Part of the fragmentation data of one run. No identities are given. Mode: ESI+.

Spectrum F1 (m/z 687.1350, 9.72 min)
ms2 = {133.0788: 3, 186.1246: 3, 213.1134: 5, 227.1272: 4, 251.1847: 4, 256.9564: 3, 267.1788: 3, 304.6743: 3, 306.8688: 3, 313.1983: 4, 349.2615: 4, 383.2609: 3, 409.2606: 5, 441.2568: 3, 604.5751: 4, 652.4835: 4, 654.3874: 4, 667.4662: 4, 670.4794: 3, 676.4661: 3, 683.5459: 32, 684.1397: 5, 684.4616: 5, 684.5473: 12, 685.1508: 4, 685.4275: 13, 685.4664: 13, 685.5461: 10, 685.5938: 3, 687.1370: 100}

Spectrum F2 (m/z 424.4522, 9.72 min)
ms2 = {82.0704: 4, 109.0745: 4, 121.1030: 7, 123.0430: 4, 123.1143: 3, 126.0657: 4, 159.0204: 4, 163.0774: 7, 172.1671: 3, 174.0313: 5, 209.0826: 4, 240.2347: 3, 246.1407: 4, 258.9953: 3, 280.1619: 5, 334.2521: 4, 353.1634: 3, 367.2171: 4, 422.1703: 6, 422.2579: 4, 424.4540: 100}

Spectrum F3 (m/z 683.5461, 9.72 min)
ms2 = {95.0758: 12, 99.0784: 13, 117.0893: 9, 134.1076: 10, 177.1212: 11, 186.1232: 9, 210.1109: 11, 215.1514: 11, 233.1528: 9, 250.2054: 9, 311.2209: 12, 313.1898: 10, 363.9182: 11, 389.2400: 9, 447.2948: 12, 497.8419: 9, 607.7625: 10, 611.0950: 9, 646.2296: 13, 670.9708: 10, 679.4657: 14, 680.8107: 11, 680.9651: 9, 681.4694: 9, 683.5432: 100}

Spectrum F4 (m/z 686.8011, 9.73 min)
ms2 = {115.0722: 2, 179.1042: 3, 215.1402: 6, 247.8289: 5, 267.1790: 5, 325.2138: 2, 351.2273: 3, 385.1154: 2, 389.2315: 3, 399.2480: 2, 506.3541: 3, 554.3921: 2, 564.3860: 2, 583.3937: 4, 612.1353: 3, 633.4373: 2, 666.2285: 2, 670.9611: 3, 671.0538: 3, 671.4543: 2, 683.5392: 30, 683.6639: 3, 684.3866: 4, 684.4775: 5, 684.5401: 17, 685.1525: 4, 686.7980: 100}

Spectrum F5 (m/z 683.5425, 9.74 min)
ms2 = {115.0854: 8, 186.1218: 7, 197.0755: 7, 203.0499: 7, 228.0940: 7, 228.8147: 7, 233.1695: 7, 239.2301: 8, 267.1792: 19, 273.1914: 9, 310.1362: 7, 329.1987: 7, 342.7223: 7, 353.1988: 8, 389.2513: 21, 458.8028: 8, 502.3369: 8, 536.9803: 7, 554.3582: 7, 581.4290: 7, 600.0840: 8, 602.3131: 8, 607.4413: 7, 679.9587: 9, 680.4198: 11, 680.7196: 11, 680.9776: 10, 681.4640: 7, 681.5165: 12, 683.5417: 100}

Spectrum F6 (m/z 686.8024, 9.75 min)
ms2 = {81.0306: 3, 117.0912: 5, 186.1244: 4, 228.8233: 3, 234.1733: 2, 248.1629: 4, 255.1531: 3, 259.8505: 2, 273.1891: 4, 286.8606: 6, 295.1900: 2, 305.8756: 3, 325.2229: 3, 329.1666: 2, 371.2369: 2, 429.7960: 3, 505.3336: 4, 525.3439: 3, 545.3657: 3, 554.3722: 3, 567.8973: 2, 611.4080: 3, 679.8202: 2, 683.5418: 25, 683.9792: 3, 684.5420: 18, 684.8115: 3, 686.8016: 100}

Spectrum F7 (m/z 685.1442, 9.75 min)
ms2 = {167.0429: 11, 186.1283: 13, 190.9053: 22, 215.1441: 12, 229.1490: 18, 244.1661: 15, 255.1533: 12, 273.1159: 12, 286.8593: 19, 302.2102: 11, 306.2074: 12, 321.1264: 11, 325.2155: 15, 350.1162: 11, 383.9220: 12, 409.2652: 27, 443.3454: 11, 456.2437: 18, 458.8065: 11, 468.8251: 17, 515.2531: 11, 520.9976: 11, 552.8448: 13, 586.4878: 12, 612.7890: 11, 633.4504: 12, 680.9833: 11, 681.5049: 13, 683.5444: 100, 685.1487: 12}

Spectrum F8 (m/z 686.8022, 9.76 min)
ms2 = {101.0996: 4, 117.0883: 3, 133.0960: 3, 151.0686: 3, 174.0654: 3, 197.0770: 3, 197.1192: 3, 206.1441: 3, 244.1563: 5, 247.8286: 6, 304.1466: 3, 349.1969: 4, 383.2672: 5, 457.3013: 3, 480.3287: 3, 487.3266: 5, 561.3634: 6, 588.8436: 3, 681.7271: 3, 683.4827: 6, 683.5382: 18, 684.5503: 10, 685.0476: 3, 686.7971: 100}

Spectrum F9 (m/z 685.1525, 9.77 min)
ms2 = {101.0985: 13, 108.0871: 14, 117.0924: 27, 157.1042: 26, 163.0331: 16, 215.1472: 15, 217.1074: 16, 244.1680: 15, 247.0376: 13, 247.8314: 16, 272.1758: 13, 273.1844: 24, 286.8620: 15, 364.2457: 13, 434.8056: 13, 491.2591: 16, 554.3622: 13, 591.3807: 14, 602.6359: 16, 625.0726: 16, 643.3526: 15, 681.4764: 16, 681.9778: 14, 682.5557: 25, 683.3669: 15, 683.5414: 100}

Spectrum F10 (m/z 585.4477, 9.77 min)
ms2 = {80.9504: 8, 156.1841: 3, 162.0921: 3, 164.0826: 3, 167.0196: 3, 177.1083: 4, 180.1830: 3, 181.1222: 4, 189.1210: 4, 203.0472: 4, 211.1014: 3, 217.1035: 3, 225.1236: 3, 237.0999: 3, 237.1505: 3, 245.1312: 3, 251.0872: 5, 281.0902: 3, 294.2686: 4, 297.2826: 3, 309.3268: 3, 329.2321: 3, 329.9555: 3, 349.1048: 3, 353.1576: 3, 365.1291: 3, 478.9681: 3, 541.0000: 3, 559.0092: 3, 565.4105: 6, 582.6362: 5, 583.2814: 7, 583.3127: 8, 583.4244: 7, 583.4896: 4, 585.4487: 100}

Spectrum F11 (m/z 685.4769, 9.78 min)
ms2 = {99.0853: 21, 107.0841: 11, 157.1294: 14, 223.0874: 11, 244.1759: 13, 245.1727: 15, 247.8266: 16, 265.8598: 13, 272.1859: 16, 353.0074: 11, 369.1905: 11, 407.3626: 13, 496.3147: 17, 505.3673: 11, 519.2527: 15, 525.3599: 14, 575.9080: 12, 618.4192: 11, 670.4863: 13, 680.4625: 15, 681.4471: 11, 683.5507: 100}

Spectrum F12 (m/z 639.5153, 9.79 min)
ms2 = {121.0980: 7, 128.0658: 9, 137.0562: 7, 153.1073: 8, 159.1004: 11, 189.0513: 7, 209.0887: 6, 217.1043: 8, 221.1152: 6, 253.1377: 7, 256.2357: 8, 264.0895: 9, 283.2584: 15, 305.0922: 6, 312.9350: 7, 326.1693: 13, 384.0076: 11, 395.2765: 9, 416.3158: 6, 473.3243: 7, 523.3250: 9, 544.3876: 10, 574.4987: 7, 585.5007: 14, 602.3253: 7, 618.6446: 7, 619.2159: 7, 636.1183: 6, 636.4207: 8, 636.4532: 10, 637.2866: 14, 637.3622: 12, 637.4830: 12, 637.5140: 15, 637.5739: 14, 639.5173: 100}

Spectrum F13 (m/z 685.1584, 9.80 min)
ms2 = {115.0841: 15, 175.0703: 10, 175.1324: 14, 185.1115: 12, 186.1247: 12, 197.0777: 13, 197.1071: 14, 206.1333: 13, 215.1444: 20, 305.8693: 10, 321.1958: 11, 331.7345: 10, 381.7611: 12, 467.3124: 14, 505.3257: 11, 549.4485: 13, 561.4510: 12, 584.3826: 11, 613.4227: 11, 622.1413: 15, 644.3262: 11, 667.7810: 12, 681.5015: 11, 683.5469: 100}

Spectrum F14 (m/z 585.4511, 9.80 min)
ms2 = {95.0484: 2, 113.0526: 2, 135.0051: 2, 156.9936: 2, 161.1399: 3, 164.9863: 2, 179.1026: 2, 184.0692: 2, 190.9064: 2, 225.1131: 3, 248.9729: 2, 258.9779: 2, 261.0847: 2, 267.1562: 3, 274.0378: 2, 276.1671: 2, 310.3126: 3, 312.2547: 2, 341.1473: 2, 341.2655: 2, 351.1306: 2, 363.1787: 3, 369.1508: 2, 378.8070: 2, 471.1876: 2, 476.0053: 2, 529.3936: 3, 558.0179: 8, 564.0040: 2, 564.3633: 3, 579.3237: 2, 583.2704: 3, 583.3132: 2, 583.5582: 4, 583.8859: 2, 585.4474: 100}

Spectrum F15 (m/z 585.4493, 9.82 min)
ms2 = {80.9475: 4, 109.1012: 3, 110.0715: 3, 129.1016: 4, 138.9499: 2, 155.0709: 4, 177.0836: 3, 214.1139: 3, 214.1638: 4, 217.0791: 3, 218.1112: 2, 221.1143: 3, 247.9474: 4, 249.1204: 4, 255.0760: 3, 267.1549: 3, 281.2908: 3, 284.2040: 2, 293.1340: 3, 325.2843: 2, 353.2034: 2, 356.2065: 3, 364.2236: 3, 417.7837: 2, 424.7242: 4, 431.1732: 2, 476.0023: 3, 525.2325: 2, 529.3729: 2, 538.1393: 4, 558.0325: 5, 567.0148: 2, 582.4859: 3, 583.1848: 3, 583.5573: 2, 585.4482: 100}

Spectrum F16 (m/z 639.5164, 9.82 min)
ms2 = {157.9522: 3, 161.0716: 4, 164.9044: 4, 179.0699: 4, 207.0585: 3, 244.1302: 4, 247.0985: 5, 270.9751: 5, 272.1684: 4, 283.2672: 4, 329.2143: 4, 336.2969: 4, 341.2841: 4, 349.2012: 5, 375.1974: 5, 384.3466: 5, 387.2662: 4, 428.0229: 4, 431.2299: 5, 439.3402: 5, 455.0625: 6, 459.0038: 5, 470.9838: 4, 485.3680: 4, 493.3104: 6, 569.3257: 4, 598.9557: 4, 618.6192: 4, 618.8790: 4, 619.6323: 4, 621.2493: 4, 637.2686: 6, 637.3766: 9, 637.4739: 5, 637.9536: 4, 639.5193: 100}

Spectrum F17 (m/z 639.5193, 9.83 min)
ms2 = {99.0422: 8, 124.0478: 7, 157.1111: 12, 161.0086: 8, 169.0104: 9, 195.0890: 7, 217.1063: 7, 236.9989: 6, 250.2549: 12, 273.1042: 8, 284.9962: 9, 305.1495: 9, 306.8309: 9, 316.2122: 8, 349.2055: 8, 353.2640: 7, 369.3686: 9, 373.0392: 7, 381.2499: 10, 385.0338: 6, 450.9818: 8, 528.9434: 7, 560.8278: 8, 576.8772: 7, 579.2919: 7, 582.2787: 7, 585.3710: 8, 591.3200: 7, 618.6221: 6, 622.0222: 8, 622.5576: 7, 629.1065: 12, 635.5411: 7, 636.4726: 8, 637.4911: 8, 639.5164: 100}

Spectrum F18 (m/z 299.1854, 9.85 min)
ms2 = {127.1147: 7, 132.9854: 5, 175.1421: 6, 184.8939: 7, 253.1785: 7, 263.0851: 5, 265.1616: 6, 297.0947: 5, 299.1847: 100}

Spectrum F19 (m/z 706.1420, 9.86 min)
ms2 = {81.0293: 23, 115.0854: 24, 151.1472: 26, 173.0773: 41, 203.0501: 24, 215.1565: 26, 244.1680: 26, 244.9808: 26, 248.1668: 26, 411.0716: 31, 461.3635: 31, 493.0139: 22, 495.3203: 25, 503.3203: 30, 505.3274: 27, 520.9706: 29, 649.9178: 24, 663.9695: 30, 686.7860: 33, 687.1231: 22, 687.4688: 37, 688.1384: 26, 699.1390: 26, 702.4731: 29, 703.2946: 35, 703.3731: 38, 703.5020: 44, 704.4473: 36, 704.5471: 26, 706.1360: 100}

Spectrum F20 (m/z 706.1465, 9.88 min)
ms2 = {101.0695: 11, 121.0990: 9, 164.0803: 8, 173.0760: 13, 175.1318: 10, 185.1091: 9, 186.1215: 13, 233.1769: 10, 239.0975: 10, 244.1667: 12, 267.1790: 9, 307.1498: 8, 328.0103: 9, 335.2346: 8, 337.2834: 10, 379.2463: 9, 419.2818: 14, 420.9322: 9, 423.1768: 8, 428.2525: 8, 451.3121: 14, 491.8234: 11, 517.3524: 9, 523.8514: 9, 535.0057: 9, 556.0278: 9, 640.9240: 8, 654.7984: 12, 686.8497: 15, 687.4785: 9, 698.8172: 11, 703.3652: 14, 703.4471: 9, 703.4971: 15, 703.5579: 8, 706.1502: 100}

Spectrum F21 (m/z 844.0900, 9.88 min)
ms2 = {115.9660: 12, 142.0869: 12, 173.0783: 16, 173.1469: 12, 226.0028: 18, 234.1837: 16, 237.1250: 18, 242.9790: 20, 243.1825: 12, 265.0957: 13, 283.2624: 15, 321.0905: 13, 330.7364: 19, 332.2222: 15, 343.3239: 16, 360.2526: 19, 474.3135: 22, 488.9916: 16, 532.6954: 22, 546.7836: 18, 549.8730: 18, 672.9983: 17, 719.4057: 13, 764.0379: 18, 786.5050: 16, 787.8834: 22, 813.3245: 16, 823.3644: 16, 840.0062: 22, 840.3616: 27, 840.7757: 14, 840.8306: 38, 841.0989: 56, 841.6154: 52, 842.1151: 41, 844.0854: 100}

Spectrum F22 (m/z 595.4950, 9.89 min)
ms2 = {81.0681: 4, 123.0442: 5, 186.1123: 3, 207.0282: 4, 269.1340: 3, 279.0810: 2, 292.9329: 4, 295.1870: 3, 309.1519: 3, 311.3088: 3, 312.3199: 6, 338.3217: 3, 367.1355: 3, 368.1634: 4, 407.2448: 5, 407.4101: 4, 416.7700: 3, 490.9774: 3, 505.4995: 2, 507.4095: 4, 522.1180: 4, 539.2812: 4, 552.3203: 2, 592.2924: 3, 592.4039: 5, 592.5084: 3, 593.2812: 4, 593.5818: 4, 593.9476: 5, 595.4873: 100}

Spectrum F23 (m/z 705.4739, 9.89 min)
ms2 = {91.0568: 14, 139.1155: 13, 156.1114: 11, 175.1388: 13, 214.1366: 12, 247.8310: 17, 267.1628: 21, 267.1829: 19, 285.8530: 14, 311.1782: 13, 311.2069: 15, 350.9046: 14, 373.1978: 12, 384.1827: 13, 389.2757: 14, 406.0812: 14, 438.3666: 17, 489.3409: 13, 498.7493: 14, 524.8370: 13, 534.9347: 12, 583.3959: 12, 621.4366: 14, 624.9521: 13, 701.7961: 25, 702.7034: 13, 703.3429: 18, 703.3790: 17, 705.4725: 100}

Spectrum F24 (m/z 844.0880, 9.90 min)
ms2 = {175.1178: 8, 230.1342: 10, 233.1711: 7, 241.0420: 7, 315.1179: 6, 333.2411: 8, 351.2043: 7, 377.2615: 6, 506.9913: 7, 589.5586: 6, 599.4393: 6, 604.2651: 7, 621.3501: 6, 646.4578: 8, 673.0764: 6, 678.0897: 7, 679.5270: 6, 700.4828: 6, 786.5266: 8, 810.6098: 7, 811.1499: 6, 827.8441: 7, 836.9833: 8, 840.3552: 12, 840.5934: 11, 840.8331: 31, 841.0867: 8, 841.3917: 6, 841.5233: 8, 841.5942: 10, 842.1154: 11, 842.5515: 11, 844.1005: 100}

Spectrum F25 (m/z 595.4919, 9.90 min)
ms2 = {89.0549: 2, 104.9837: 2, 107.0834: 3, 125.0596: 3, 137.0560: 3, 175.0145: 3, 176.1091: 2, 190.8982: 3, 221.1134: 3, 233.1398: 2, 240.2390: 2, 249.2244: 3, 254.9526: 3, 263.1946: 4, 311.3048: 3, 319.1127: 2, 353.2720: 3, 356.0245: 2, 356.3444: 2, 380.0508: 2, 392.0326: 2, 398.2013: 2, 402.7320: 2, 470.2360: 3, 488.0082: 2, 529.5200: 2, 535.2288: 3, 539.2682: 2, 539.4078: 3, 553.0318: 3, 557.3593: 3, 578.5834: 2, 592.5517: 2, 593.4563: 3, 593.6220: 3, 595.4933: 100}

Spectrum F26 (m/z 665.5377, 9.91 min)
ms2 = {80.9412: 40, 101.0701: 45, 137.0551: 44, 137.1007: 49, 145.1035: 40, 181.1385: 40, 206.1322: 44, 216.9188: 35, 233.1860: 42, 262.0999: 36, 264.2692: 36, 275.2757: 35, 311.1454: 42, 320.9356: 35, 329.1878: 42, 339.1866: 45, 358.9662: 38, 364.3261: 49, 367.1376: 49, 380.8253: 40, 416.3071: 56, 457.7925: 60, 465.8433: 62, 467.7921: 36, 498.2128: 44, 551.3423: 100, 552.3362: 40, 577.5148: 36, 581.2906: 38, 603.5191: 40, 607.3699: 51, 644.5823: 58, 662.1239: 40, 662.5504: 47, 663.4216: 53, 663.4655: 96}

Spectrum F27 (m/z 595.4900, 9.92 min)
ms2 = {90.9777: 3, 100.0432: 3, 111.0786: 4, 167.0849: 3, 168.1541: 5, 173.0724: 4, 193.0747: 3, 198.0841: 3, 206.8959: 3, 218.1114: 4, 223.0906: 3, 235.0965: 6, 241.9878: 4, 251.2352: 4, 253.0128: 3, 261.1353: 3, 275.0792: 4, 305.1423: 3, 354.3370: 3, 356.0645: 4, 408.4221: 3, 427.0237: 5, 432.1302: 3, 467.2168: 3, 495.2619: 3, 552.0294: 3, 552.1166: 3, 577.5153: 5, 592.2397: 4, 592.3684: 4, 592.5737: 10, 593.2798: 3, 593.3265: 5, 593.3589: 5, 593.5676: 3, 595.4913: 100}

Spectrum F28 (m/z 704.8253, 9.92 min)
ms2 = {123.0879: 69, 197.0818: 47, 199.0959: 49, 244.1646: 65, 298.9559: 53, 302.2099: 51, 331.7238: 63, 336.1826: 51, 390.0507: 59, 399.2529: 61, 416.2535: 51, 437.2420: 49, 457.2455: 59, 461.3271: 47, 495.8221: 63, 497.2244: 65, 503.3142: 55, 505.3241: 100, 517.2638: 49, 527.3623: 57, 554.3625: 53, 663.2533: 69, 679.4611: 67, 701.4373: 88, 701.5180: 59, 702.5635: 84}

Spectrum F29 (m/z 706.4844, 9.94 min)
ms2 = {108.0869: 4, 115.0743: 5, 215.1384: 4, 229.1424: 4, 244.1737: 4, 246.0697: 4, 247.8287: 5, 249.1912: 5, 273.1950: 4, 306.2021: 5, 325.2140: 5, 389.2610: 4, 414.0222: 4, 539.0560: 4, 554.3618: 4, 563.3561: 4, 574.8667: 4, 622.4641: 5, 641.4459: 4, 649.1442: 6, 661.9100: 4, 664.9493: 4, 686.7971: 4, 687.1309: 6, 700.1680: 4, 703.7199: 5, 704.4770: 9, 706.4824: 100}

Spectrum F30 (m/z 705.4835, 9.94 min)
ms2 = {99.0800: 11, 108.0864: 11, 117.0881: 30, 135.0790: 10, 142.0698: 11, 165.0494: 10, 186.1217: 11, 263.1603: 12, 281.1719: 11, 293.9025: 10, 313.1830: 18, 368.9935: 10, 397.1770: 13, 455.3078: 13, 467.3137: 11, 470.3672: 11, 638.2764: 10, 641.9269: 17, 679.4375: 11, 699.9774: 10, 702.4859: 20, 702.5786: 13, 703.5453: 14, 703.6558: 11, 705.4789: 100}
